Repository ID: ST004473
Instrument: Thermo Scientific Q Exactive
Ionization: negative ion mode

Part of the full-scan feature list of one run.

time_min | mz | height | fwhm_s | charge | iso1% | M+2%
9.33 | 125.900 | 3.1e5 | 16 | - | - | -
9.33 | 101.061 | 3.5e5 | 6 | - | - | -
9.33 | 92.035 | 3.0e5 | 2 | - | - | -
9.34 | 123.048 | 2.8e5 | 5 | - | - | -
9.34 | 124.984 | 2.4e5 | 78 | - | - | -
9.34 | 131.071 | 2.4e5 | 62 | - | - | -
9.35 | 119.017 | 9.5e5 | 3 | - | - | -
9.36 | 126.905 | 6.2e5 | 2 | - | - | -
9.36 | 92.035 | 2.9e5 | 3 | - | - | -
9.38 | 130.031 | 1.1e6 | 15 | - | - | -
9.38 | 123.048 | 2.8e5 | 2 | - | - | -
9.38 | 87.009 | 6.7e5 | 6 | - | - | -
9.38 | 130.029 | 6.0e5 | 3 | - | - | -
9.39 | 106.041 | 3.1e5 | 1 | - | - | -
9.40 | 119.017 | 9.9e5 | 2 | - | - | -
9.40 | 128.072 | 2.4e5 | 48 | - | - | -
9.40 | 130.145 | 1.1e6 | 3 | - | - | -
9.40 | 126.905 | 6.2e5 | 3 | - | - | -
9.41 | 130.031 | 1.1e6 | 2 | - | - | -
9.41 | 125.900 | 3.3e5 | 5 | - | - | -
9.42 | 130.144 | 1.1e6 | 5 | - | - | -
9.42 | 73.029 | 3.7e5 | 3 | - | - | -
9.42 | 101.061 | 3.7e5 | 4 | - | - | -
9.43 | 86.000 | 8.0e5 | 4 | - | - | -
9.43 | 134.865 | 2.6e5 | 91 | - | - | -
9.43 | 92.035 | 3.3e5 | 5 | - | - | -
9.44 | 115.076 | 5.3e5 | 2 | - | - | -
9.45 | 119.017 | 9.4e5 | 10 | - | - | -
9.45 | 126.905 | 5.7e5 | 3 | - | - | -
9.46 | 288.077 | 5.5e5 | 53 | - | - | -
9.46 | 132.868 | 4.2e5 | 104 | - | - | -
9.46 | 73.029 | 3.9e5 | 2 | - | - | -
9.47 | 123.048 | 2.8e5 | 6 | 1 | 8 | -
9.48 | 141.070 | 3.7e5 | 7 | - | - | -
9.48 | 125.900 | 3.4e5 | 4 | - | - | -
9.48 | 101.061 | 3.9e5 | 3 | - | - | -
9.49 | 130.144 | 9.5e5 | 3 | - | - | -
9.50 | 126.905 | 5.3e5 | 4 | - | - | -
9.51 | 130.031 | 8.9e5 | 4 | - | - | -
9.52 | 283.078 | 3.4e5 | 23 | - | - | -
9.53 | 179.038 | 6.9e5 | 5 | - | - | -
9.53 | 103.040 | 3.4e5 | 2 | - | - | -
9.54 | 106.041 | 5.0e5 | 2 | - | - | -
9.54 | 140.963 | 3.8e5 | 1 | - | - | -
9.54 | 92.035 | 3.0e5 | 3 | - | - | -
9.55 | 115.076 | 5.1e5 | 3 | - | - | -
9.56 | 92.035 | 3.3e5 | 1 | - | - | -
9.58 | 119.017 | 7.2e5 | 1 | - | - | -
9.58 | 115.076 | 4.8e5 | 4 | - | - | -
9.58 | 141.070 | 4.1e5 | 8 | - | - | -
9.58 | 133.050 | 2.1e5 | 28 | - | - | -
9.59 | 87.009 | 6.8e5 | 61 | - | - | -
9.60 | 146.046 | 2.9e5 | 14 | 1 | 13 | -
9.61 | 179.038 | 6.5e5 | 2 | - | - | -
9.62 | 123.048 | 2.8e5 | 12 | - | - | -
9.63 | 131.035 | 3.2e5 | 6 | - | - | -
9.63 | 130.041 | 1.5e6 | 2 | - | - | -
9.64 | 233.021 | 2.3e5 | 20 | - | - | -
9.66 | 131.035 | 2.6e5 | 3 | - | - | -
9.67 | 230.047 | 6.4e5 | 29 | - | - | -
9.68 | 150.039 | 7.1e5 | 31 | - | - | -
9.69 | 179.038 | 5.9e5 | 4 | - | - | -
9.69 | 130.031 | 3.6e5 | 3 | - | - | -
9.69 | 130.145 | 3.0e5 | 3 | - | - | -
9.71 | 179.038 | 5.8e5 | 3 | - | - | -
9.71 | 130.143 | 3.3e5 | 3 | - | - | -
9.72 | 130.136 | 9.9e5 | 3 | - | - | -
9.72 | 112.986 | 8.2e5 | 111 | - | - | -
9.72 | 140.964 | 4.0e5 | 2 | - | - | -
9.73 | 130.041 | 8.8e5 | 2 | - | - | -
9.74 | 141.071 | 4.0e5 | 2 | - | - | -
9.76 | 140.963 | 4.2e5 | 5 | - | - | -
9.76 | 106.041 | 2.4e5 | 2 | - | - | -
9.76 | 223.020 | 4.6e5 | 52 | - | - | -
9.77 | 179.038 | 5.7e5 | 2 | - | - | -
9.77 | 130.134 | 8.7e5 | 4 | - | - | -
9.77 | 141.070 | 4.1e5 | 6 | - | - | -
9.78 | 142.020 | 1.3e6 | 118 | - | - | -
9.79 | 143.021 | 2.8e5 | 85 | - | - | -
9.83 | 130.135 | 6.9e5 | 2 | - | - | -
9.83 | 140.964 | 4.1e5 | 2 | - | - | -
9.84 | 218.006 | 5.0e5 | 35 | - | - | -
9.85 | 75.009 | 1.2e6 | 124 | - | - | -
9.85 | 130.039 | 6.7e5 | 3 | - | - | -
9.85 | 140.962 | 3.4e5 | 2 | - | - | -
9.86 | 141.070 | 4.0e5 | 2 | - | - | -
9.87 | 201.026 | 1.4e6 | 42 | - | - | -
9.87 | 234.976 | 4.4e5 | 46 | - | - | -
9.87 | 299.006 | 2.6e5 | 29 | - | - | -
9.88 | 130.040 | 5.8e5 | 9 | - | - | -
9.88 | 140.964 | 3.8e5 | 2 | - | - | -
9.88 | 125.900 | 3.7e5 | 37 | - | - | -
9.90 | 140.962 | 3.1e5 | 2 | - | - | -
9.90 | 130.135 | 5.6e5 | 2 | - | - | -
9.90 | 141.070 | 3.9e5 | 2 | - | - | -
9.92 | 130.136 | 5.1e5 | 3 | - | - | -
9.92 | 360.072 | 8.4e5 | 9 | 1 | 13 | -
9.93 | 231.124 | 5.4e5 | 7 | - | - | -
9.94 | 174.992 | 1.5e6 | 31 | 1 | 5 | -
9.95 | 106.041 | 3.7e5 | 1 | - | - | -
9.95 | 319.095 | 2.5e5 | 7 | - | - | -
9.95 | 298.161 | 2.2e5 | 5 | - | - | -
9.96 | 322.069 | 8.6e5 | 4 | 1 | 9 | -
9.96 | 132.982 | 5.9e5 | 8 | - | - | -
9.96 | 199.969 | 2.7e5 | 10 | - | - | -
9.97 | 259.074 | 4.8e5 | 6 | 1 | 9 | -
9.98 | 201.113 | 8.4e5 | 7 | 1 | 11 | -
9.98 | 217.108 | 1.4e6 | 6 | 1 | 10 | -
9.98 | 196.062 | 9.5e5 | 9 | 1 | 11 | -
9.98 | 142.996 | 4.8e5 | 57 | - | - | -
9.98 | 259.119 | 4.7e5 | 6 | 1 | 13 | -
9.98 | 187.072 | 3.8e5 | 6 | - | - | -
9.98 | 90.971 | 3.7e5 | 7 | - | - | -
9.98 | 199.098 | 3.2e5 | 8 | - | - | -
9.98 | 243.124 | 3.1e5 | 9 | - | - | -
9.99 | 213.041 | 5.9e5 | 8 | - | - | -
9.99 | 307.041 | 4.4e5 | 7 | - | - | -
9.99 | 257.067 | 4.3e5 | 6 | - | - | -
9.99 | 221.046 | 3.7e5 | 5 | - | - | -
9.99 | 231.099 | 3.5e5 | 5 | - | - | -
9.99 | 259.082 | 7.3e5 | 7 | - | - | -
9.99 | 229.108 | 5.3e5 | 6 | - | - | -
9.99 | 243.087 | 4.6e5 | 6 | 1 | 12 | -
9.99 | 247.119 | 3.6e5 | 5 | - | - | -
9.99 | 130.136 | 3.2e5 | 2 | - | - | -
9.99 | 100.986 | 2.8e5 | 12 | - | - | -
10.00 | 129.056 | 8.3e5 | 86 | - | - | -
10.00 | 147.021 | 6.8e5 | 2 | - | - | -
10.00 | 219.088 | 6.4e5 | 6 | 1 | 14 | -
10.00 | 127.040 | 5.6e5 | 8 | - | - | -
10.00 | 227.056 | 5.2e5 | 6 | 1 | 12 | -
10.00 | 153.019 | 4.9e5 | 5 | - | - | -
10.00 | 245.103 | 4.8e5 | 7 | 1 | 14 | -
10.00 | 108.029 | 4.4e5 | 9 | - | - | -
10.00 | 173.057 | 4.0e5 | 6 | - | - | -
10.00 | 287.114 | 3.2e5 | 6 | - | - | -
10.00 | 235.082 | 3.1e5 | 6 | - | - | -
10.00 | 241.072 | 2.7e5 | 6 | - | - | -
10.00 | 289.093 | 2.7e5 | 6 | - | - | -
10.00 | 207.030 | 2.7e5 | 6 | - | - | -
10.00 | 196.073 | 2.4e5 | 6 | - | - | -
10.00 | 187.098 | 1.8e6 | 6 | 1 | 10 | -
10.00 | 159.030 | 1.4e6 | 6 | 1 | 7 | -
10.00 | 203.056 | 1.2e6 | 6 | 1 | 9 | -
10.00 | 216.099 | 1.1e6 | 6 | 1 | 10 | -
10.00 | 127.077 | 1.1e6 | 6 | 1 | 10 | -
10.00 | 157.051 | 9.9e5 | 12 | - | - | -
10.00 | 215.093 | 9.8e5 | 6 | - | - | -
10.00 | 229.072 | 7.1e5 | 6 | 1 | 12 | -
10.00 | 213.077 | 6.8e5 | 6 | 1 | 12 | -
10.00 | 199.061 | 4.7e5 | 6 | - | - | -
10.00 | 105.019 | 4.4e5 | 8 | - | - | -
10.00 | 197.082 | 3.5e5 | 5 | - | - | -
10.00 | 233.103 | 3.5e5 | 6 | - | - | -
10.00 | 200.020 | 3.3e5 | 5 | - | - | -
10.00 | 143.035 | 3.1e5 | 7 | - | - | -
10.00 | 196.025 | 2.9e5 | 6 | - | - | -
10.00 | 125.024 | 2.8e5 | 6 | - | - | -
10.00 | 179.989 | 2.4e5 | 7 | - | - | -
10.00 | 169.087 | 2.3e5 | 9 | - | - | -
10.00 | 227.093 | 2.2e5 | 6 | - | - | -
10.01 | 187.025 | 1.8e6 | 6 | 1 | 9 | -
10.01 | 217.072 | 1.5e6 | 8 | 1 | 10 | -
10.01 | 171.066 | 1.5e6 | 6 | 1 | 10 | -
10.01 | 265.083 | 1.4e6 | 5 | 1 | 11 | -
10.01 | 231.088 | 1.4e6 | 6 | 1 | 11 | -
10.01 | 201.077 | 1.1e6 | 7 | - | - | -
10.01 | 215.056 | 1.1e6 | 7 | 1 | 9 | -
10.01 | 304.061 | 8.9e5 | 7 | - | - | -
10.01 | 189.077 | 8.6e5 | 8 | - | - | -
10.01 | 243.051 | 6.5e5 | 6 | 1 | 13 | -
10.01 | 99.045 | 6.0e5 | 5 | - | - | -
10.01 | 157.014 | 5.6e5 | 6 | - | - | -
10.01 | 231.051 | 5.2e5 | 9 | - | - | -
10.01 | 245.067 | 4.5e5 | 6 | - | - | -
10.01 | 275.078 | 4.4e5 | 6 | 1 | 17 | -
10.01 | 257.103 | 3.7e5 | 6 | - | - | -
10.01 | 197.009 | 3.7e5 | 5 | - | - | -
10.01 | 303.109 | 3.6e5 | 6 | 1 | 15 | -
10.01 | 203.093 | 3.2e5 | 6 | - | - | -
10.01 | 247.082 | 3.1e5 | 7 | - | - | -
10.01 | 271.083 | 3.0e5 | 6 | - | - | -
10.01 | 228.088 | 3.0e5 | 7 | - | - | -
10.01 | 261.098 | 2.7e5 | 5 | - | - | -
10.01 | 221.067 | 2.5e5 | 6 | - | - | -
10.01 | 247.032 | 2.5e5 | 5 | - | - | -
10.01 | 273.062 | 2.2e5 | 6 | - | - | -
10.01 | 139.043 | 2.2e5 | 7 | - | - | -
10.02 | 254.982 | 3.7e5 | 6 | - | - | -
10.02 | 185.082 | 3.5e5 | 7 | - | - | -
10.02 | 279.095 | 2.6e5 | 5 | - | - | -
10.02 | 219.051 | 2.5e5 | 6 | - | - | -
10.03 | 72.993 | 4.3e5 | 24 | - | - | -
10.03 | 135.030 | 1.8e6 | 13 | 1 | 6 | -
10.03 | 224.024 | 1.3e6 | 6 | 1 | 8 | 5
10.03 | 273.098 | 1.1e6 | 7 | 1 | 14 | -
10.03 | 362.103 | 7.6e5 | 6 | 1 | 15 | -
10.03 | 178.072 | 3.4e5 | 10 | - | - | -
10.04 | 152.986 | 7.7e5 | 6 | - | - | -
10.04 | 217.035 | 7.7e5 | 9 | 1 | 12 | -
10.04 | 320.056 | 3.2e5 | 8 | - | - | -
10.04 | 165.040 | 1.7e6 | 12 | 1 | 6 | -
10.05 | 130.040 | 3.9e5 | 4 | - | - | -
10.06 | 205.072 | 5.2e5 | 14 | - | - | -
10.07 | 220.029 | 3.0e5 | 7 | - | - | -
10.07 | 152.048 | 2.2e5 | 8 | - | - | -
10.08 | 115.077 | 8.5e5 | 47 | - | - | -
10.08 | 177.096 | 3.9e5 | 14 | - | - | -
10.09 | 103.031 | 8.2e5 | 4 | - | - | -
10.09 | 297.146 | 6.6e5 | 9 | - | - | -
10.09 | 180.143 | 5.3e5 | 4 | - | - | -
10.09 | 130.134 | 4.0e5 | 5 | - | - | -
10.09 | 145.070 | 3.7e5 | 3 | - | - | -
10.09 | 360.087 | 2.5e5 | 6 | - | - | -
10.10 | 179.989 | 5.3e5 | 2 | - | - | -
10.10 | 94.030 | 4.2e5 | 12 | - | - | -
10.11 | 113.061 | 4.5e5 | 10 | - | - | -
10.11 | 130.041 | 3.1e5 | 4 | - | - | -
10.12 | 146.966 | 1.8e6 | 4 | - | - | -
10.12 | 179.992 | 5.0e5 | 3 | - | - | -
10.12 | 233.067 | 2.8e5 | 18 | - | - | -
10.12 | 180.145 | 5.7e5 | 2 | - | - | -
10.12 | 104.035 | 3.9e5 | 10 | - | - | -
10.13 | 117.010 | 6.6e5 | 2 | - | - | -
10.13 | 229.992 | 6.1e5 | 7 | - | - | -
10.13 | 166.996 | 4.4e5 | 8 | - | - | -
10.14 | 180.142 | 5.2e5 | 2 | - | - | -
10.16 | 145.070 | 4.0e5 | 3 | - | - | -
10.16 | 130.135 | 3.4e5 | 5 | - | - | -
10.17 | 117.010 | 1.0e6 | 6 | - | - | -
10.17 | 175.061 | 1.2e6 | 22 | 1 | 8 | -
10.17 | 175.025 | 2.9e5 | 22 | - | - | -
10.18 | 71.014 | 5.2e5 | 20 | - | - | -
10.18 | 179.975 | 2.9e5 | 8 | - | - | -
10.18 | 145.071 | 2.8e5 | 3 | - | - | -
10.19 | 179.038 | 7.3e5 | 13 | - | - | -
10.19 | 180.160 | 2.9e5 | 7 | - | - | -
10.20 | 187.061 | 9.9e5 | 21 | - | - | -
10.20 | 119.017 | 9.9e5 | 13 | - | - | -
10.20 | 179.973 | 2.5e5 | 8 | - | - | -
10.20 | 253.087 | 6.8e5 | 9 | - | - | -
10.20 | 106.041 | 3.7e5 | 2 | - | - | -
10.20 | 383.123 | 3.6e5 | 16 | 1 | 22 | -
10.20 | 125.900 | 3.4e5 | 7 | - | - | -
10.21 | 202.049 | 7.4e5 | 24 | 1 | 10 | -
10.21 | 182.071 | 3.8e5 | 15 | - | - | -
10.21 | 181.064 | 2.9e5 | 15 | - | - | -
10.21 | 93.035 | 3.1e5 | 18 | - | - | -
10.22 | 262.070 | 1.6e6 | 20 | - | - | -
10.22 | 327.063 | 6.1e5 | 8 | 1 | 12 | -
10.23 | 361.141 | 3.7e5 | 8 | - | - | -
10.23 | 181.966 | 3.1e5 | 10 | - | - | -
10.23 | 125.007 | 4.9e5 | 6 | - | - | -
10.23 | 119.050 | 4.1e5 | 14 | - | - | -
10.23 | 276.055 | 3.2e5 | 13 | - | - | -
10.24 | 125.011 | 1.4e6 | 6 | - | - | -
10.24 | 249.022 | 1.3e6 | 5 | 1 | 5 | 9
10.24 | 206.010 | 5.9e5 | 7 | - | - | -
10.24 | 116.025 | 2.5e5 | 4 | - | - | -
10.24 | 164.000 | 2.2e5 | 8 | - | - | -
10.25 | 271.004 | 1.3e6 | 6 | 1 | 6 | 9
10.25 | 79.957 | 5.6e5 | 7 | - | - | -
10.26 | 124.052 | 8.4e5 | 6 | - | - | -
10.27 | 302.045 | 3.1e5 | 16 | - | - | -
10.27 | 116.120 | 2.8e5 | 2 | - | - | -
10.27 | 124.061 | 2.7e5 | 5 | - | - | -
10.27 | 208.985 | 1.5e6 | 9 | - | - | -
10.27 | 116.111 | 8.9e5 | 3 | - | - | -
10.27 | 180.142 | 7.3e5 | 8 | - | - | -
10.27 | 179.989 | 6.9e5 | 3 | - | - | -
10.27 | 124.050 | 6.3e5 | 6 | - | - | -
10.28 | 119.017 | 9.8e5 | 5 | - | - | -
10.28 | 117.010 | 4.6e5 | 3 | - | - | -
10.28 | 124.053 | 4.0e5 | 4 | - | - | -
10.28 | 301.130 | 2.9e5 | 20 | - | - | -
10.28 | 132.038 | 3.5e5 | 8 | - | - | -
10.29 | 116.031 | 1.1e6 | 1 | - | - | -
10.29 | 116.023 | 2.8e5 | 4 | - | - | -
10.30 | 116.112 | 9.7e5 | 3 | - | - | -
10.31 | 106.041 | 5.3e5 | 1 | - | - | -
10.31 | 116.111 | 1.2e6 | 2 | - | - | -
10.31 | 238.025 | 3.1e5 | 25 | - | - | -
10.31 | 130.135 | 2.9e5 | 3 | - | - | -
10.32 | 117.010 | 7.1e5 | 3 | - | - | -
10.33 | 116.032 | 1.1e6 | 4 | - | - | -
10.33 | 179.038 | 7.6e5 | 10 | - | - | -
10.33 | 265.044 | 2.5e5 | 14 | - | - | -
10.34 | 116.112 | 1.2e6 | 3 | 1 | 5 | -
10.35 | 114.936 | 3.0e5 | 29 | - | - | -
10.36 | 119.017 | 1.0e6 | 5 | - | - | -
10.36 | 117.010 | 9.1e5 | 6 | - | - | -
10.36 | 179.990 | 3.6e5 | 6 | - | - | -
10.36 | 118.014 | 1.6e6 | 8 | - | - | -
10.36 | 98.967 | 4.3e5 | 103 | - | - | -
10.36 | 116.024 | 4.1e5 | 2 | - | - | -
10.37 | 116.007 | 6.6e5 | 8 | - | - | -
10.37 | 106.041 | 4.1e5 | 1 | - | - | -
10.38 | 125.900 | 3.9e5 | 14 | - | - | -
10.38 | 119.017 | 9.9e5 | 2 | - | - | -
10.39 | 246.047 | 5.5e5 | 8 | 1 | 28 | -
10.39 | 180.142 | 2.2e5 | 3 | - | - | -
10.39 | 116.111 | 1.0e6 | 3 | - | - | -
10.40 | 179.038 | 7.6e5 | 3 | - | - | -
10.41 | 259.130 | 4.7e5 | 24 | 1 | 16 | -
10.41 | 130.040 | 2.6e5 | 6 | - | - | -
10.42 | 357.109 | 6.8e5 | 14 | 1 | 23 | -
10.42 | 173.009 | 6.7e5 | 8 | - | - | -
10.43 | 119.017 | 1.0e6 | 2 | - | - | -
10.43 | 148.044 | 1.4e6 | 2 | - | - | -
10.43 | 129.019 | 5.6e5 | 40 | - | - | -
10.43 | 116.023 | 5.4e5 | 8 | - | - | -
10.44 | 130.135 | 2.6e5 | 4 | - | - | -
10.45 | 179.038 | 7.5e5 | 3 | - | - | -
10.46 | 85.029 | 3.9e5 | 19 | - | - | -
10.47 | 126.905 | 6.2e5 | 27 | - | - | -
10.49 | 130.040 | 2.5e5 | 3 | - | - | -
10.50 | 87.009 | 5.2e5 | 3 | - | - | -
10.52 | 172.958 | 2.5e5 | 38 | - | - | -
10.52 | 99.045 | 1.2e6 | 10 | 1 | 8 | -
10.52 | 116.024 | 6.9e5 | 3 | - | - | -
10.52 | 114.937 | 2.9e5 | 6 | - | - | -
10.53 | 126.905 | 6.0e5 | 3 | - | - | -
10.53 | 179.038 | 7.6e5 | 4 | - | - | -
10.53 | 101.061 | 6.7e5 | 56 | - | - | -
10.53 | 181.010 | 3.8e5 | 27 | - | - | -
10.53 | 106.041 | 3.7e5 | 5 | - | - | -
10.53 | 119.976 | 2.2e5 | 44 | - | - | -
10.53 | 290.088 | 2.2e5 | 9 | 1 | 16 | -
10.54 | 125.900 | 4.0e5 | 11 | - | - | -
10.54 | 116.119 | 7.1e5 | 2 | - | - | -
10.54 | 95.980 | 2.4e5 | 53 | - | - | -
10.56 | 116.034 | 8.5e5 | 3 | - | - | -
10.56 | 126.905 | 6.3e5 | 6 | - | - | -
10.56 | 116.120 | 5.6e5 | 2 | - | - | -
10.57 | 116.024 | 7.6e5 | 5 | - | - | -
10.58 | 179.038 | 7.5e5 | 3 | - | - | -
10.58 | 87.009 | 5.5e5 | 3 | - | - | -
10.58 | 114.937 | 3.1e5 | 4 | - | - | -
10.59 | 106.041 | 4.9e5 | 2 | - | - | -
10.59 | 189.041 | 7.3e5 | 11 | 1 | 7 | -
10.59 | 156.064 | 6.1e5 | 24 | - | - | -
10.60 | 119.947 | 2.5e5 | 29 | - | - | -
10.60 | 118.078 | 2.4e5 | 23 | - | - | -
10.61 | 111.009 | 5.8e5 | 9 | - | - | -
10.61 | 212.060 | 4.8e5 | 24 | - | - | -
10.61 | 117.069 | 6.5e5 | 27 | 1 | 8 | -
10.62 | 123.902 | 1.1e6 | 141 | - | - | -
10.63 | 200.054 | 2.8e5 | 16 | - | - | -
10.64 | 119.017 | 1.2e6 | 12 | - | - | -
10.64 | 118.076 | 7.2e5 | 26 | 1 | 9 | -
10.64 | 255.133 | 2.4e5 | 14 | - | - | -
10.64 | 87.009 | 5.3e5 | 2 | - | - | -
10.64 | 225.015 | 2.5e5 | 24 | - | - | -
10.65 | 106.041 | 9.6e5 | 1 | - | - | -
10.65 | 116.024 | 7.8e5 | 3 | 1 | 7 | -
10.65 | 76.970 | 2.4e5 | 63 | - | - | -
10.66 | 119.017 | 1.1e6 | 3 | - | - | -
10.66 | 129.056 | 6.2e5 | 3 | - | - | -
10.66 | 116.119 | 7.5e5 | 2 | - | - | -
10.66 | 126.905 | 7.0e5 | 10 | - | - | -
10.66 | 376.066 | 3.2e5 | 12 | - | - | -
10.66 | 130.135 | 2.4e5 | 9 | - | - | -
10.68 | 116.024 | 7.2e5 | 4 | - | - | -
10.69 | 114.937 | 3.0e5 | 5 | - | - | -
10.69 | 116.120 | 6.7e5 | 3 | - | - | -
10.70 | 87.009 | 5.1e5 | 4 | - | - | -
10.72 | 116.023 | 5.6e5 | 4 | - | - | -
10.72 | 179.038 | 7.7e5 | 10 | - | - | -
10.73 | 134.895 | 6.5e5 | 47 | - | - | -
10.73 | 125.900 | 3.9e5 | 16 | - | - | -
10.74 | 116.120 | 6.3e5 | 3 | - | - | -
10.74 | 129.056 | 6.2e5 | 6 | 1 | 13 | -
10.74 | 115.077 | 5.5e5 | 4 | - | - | -
10.75 | 86.000 | 1.1e6 | 94 | - | - | -
10.75 | 116.112 | 1.7e6 | 1 | 1 | 4 | -
10.76 | 116.111 | 1.6e6 | 4 | - | - | -
10.78 | 116.033 | 8.3e5 | 2 | - | - | -
10.79 | 273.053 | 3.3e5 | 8 | - | - | -
10.80 | 116.032 | 1.5e6 | 7 | - | - | -
10.80 | 87.009 | 4.8e5 | 1 | - | - | -
10.81 | 113.025 | 3.1e5 | 16 | - | - | -
10.81 | 126.905 | 5.6e5 | 23 | - | - | -
10.81 | 252.074 | 3.7e5 | 8 | - | - | -
10.82 | 87.045 | 1.3e6 | 13 | 1 | 6 | -
10.82 | 116.120 | 4.1e5 | 4 | - | - | -
10.82 | 202.072 | 3.1e5 | 8 | - | - | -
10.82 | 136.052 | 5.8e5 | 5 | - | - | -
10.82 | 437.154 | 3.2e5 | 7 | - | - | -
10.83 | 116.111 | 1.2e6 | 5 | - | - | -
10.83 | 189.060 | 3.5e5 | 7 | - | - | -
10.83 | 116.023 | 3.8e5 | 2 | - | - | -
10.84 | 173.009 | 1.0e6 | 10 | 1 | 8 | -
10.84 | 119.026 | 3.6e5 | 3 | - | - | -
10.84 | 116.120 | 2.9e5 | 6 | - | - | -
10.85 | 116.972 | 3.8e5 | 29 | - | - | -
10.87 | 89.043 | 5.2e5 | 6 | - | - | -
10.88 | 115.040 | 1.1e6 | 115 | 1 | 7 | -
10.89 | 189.077 | 3.7e5 | 9 | - | - | -
10.90 | 119.026 | 6.3e5 | 9 | - | - | -
10.90 | 118.023 | 5.9e5 | 8 | - | - | -
